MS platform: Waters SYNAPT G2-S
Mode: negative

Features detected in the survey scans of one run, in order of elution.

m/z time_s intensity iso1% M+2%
392.775 825 3.8e2 - -
335.885 825 3.8e2 - -
660.702 825 3.6e2 - -
574.749 825 3.5e2 - -
190.872 825 3.5e2 - -
592.721 825 3.4e2 - -
505.793 825 3.3e2 - -
416.840 825 2.8e2 - -
227.892 825 2.6e2 - -
575.751 825 2.6e2 - -
358.820 825 2.5e2 - -
385.867 825 2.4e2 - -
469.777 825 2.4e2 - -
437.843 825 2.2e2 - -
384.819 825 2.2e2 - -
264.871 825 1.8e2 - -
207.929 828 2.0e3 - -
424.811 828 2.0e3 15 -
488.819 828 1.2e3 22 -
163.940 828 1.1e3 - -
492.796 828 1.0e3 - -
391.836 828 5.5e2 - -
495.731 828 5.3e2 - -
605.743 828 5.3e2 - -
395.775 828 4.9e2 - -
428.788 828 4.7e2 - -
407.806 828 4.6e2 - -
618.773 828 4.4e2 - -
443.823 828 4.2e2 - -
595.689 828 4.1e2 - -
531.742 828 3.8e2 - -
250.838 828 3.0e2 - -
346.796 828 3.0e2 - -
591.712 828 2.9e2 - -
576.747 828 2.6e2 - -
267.895 828 2.4e2 - -
153.920 828 2.4e2 - -
507.867 828 2.4e2 - -
414.784 828 1.9e2 - -
631.700 828 1.8e2 - -
206.848 828 1.7e2 - -
339.861 832 8.2e2 - -
211.907 832 6.8e2 - -
117.935 832 6.3e2 - -
427.851 832 5.3e2 - -
191.936 832 4.1e2 - -
463.759 832 3.5e2 - -
148.899 832 2.9e2 - -
311.830 832 2.8e2 - -
433.863 832 2.7e2 - -
624.790 832 2.7e2 - -
245.875 832 2.4e2 - -
524.733 832 2.3e2 - -
234.861 832 2.1e2 - -
321.855 832 2.0e2 - -
637.716 832 1.7e2 - -
599.728 832 1.7e2 - -
303.843 832 1.6e2 - -
161.925 836 6.0e2 - -
307.885 836 4.9e2 - -
650.748 836 3.0e2 - -
369.856 836 2.8e2 - -
312.836 836 2.8e2 - -
247.891 836 2.6e2 - -
118.967 836 2.1e2 - -
289.933 836 1.8e2 - -
673.728 836 1.7e2 - -
167.917 840 1.1e3 - -
359.865 840 5.5e2 - -
556.806 840 4.4e2 - -
582.767 840 3.4e2 - -
422.816 840 3.1e2 - -
491.798 840 2.4e2 - -
315.881 840 2.0e2 - -
331.858 840 1.9e2 - -
411.784 840 1.8e2 - -
162.982 840 1.8e2 - -
469.812 840 1.2e2 - -
227.883 845 5.0e2 - -
478.762 845 4.2e2 - -
335.888 845 4.1e2 - -
199.940 845 1.9e2 - -
264.105 845 1.6e2 - -
392.840 848 2.0e2 - -
313.842 848 1.7e2 - -
392.778 848 1.2e2 - -
511.841 853 2.6e2 - -
261.844 853 2.0e2 - -
556.801 860 3.2e2 - -
444.862 860 2.4e2 - -
595.796 860 2.0e2 - -
435.848 860 1.5e2 - -
372.896 864 1.8e2 - -
426.792 864 1.6e2 - -
433.869 868 3.5e2 - -
241.895 872 4.5e2 - -
322.908 872 2.0e2 - -
377.852 876 2.2e2 - -
197.891 876 1.9e2 - -
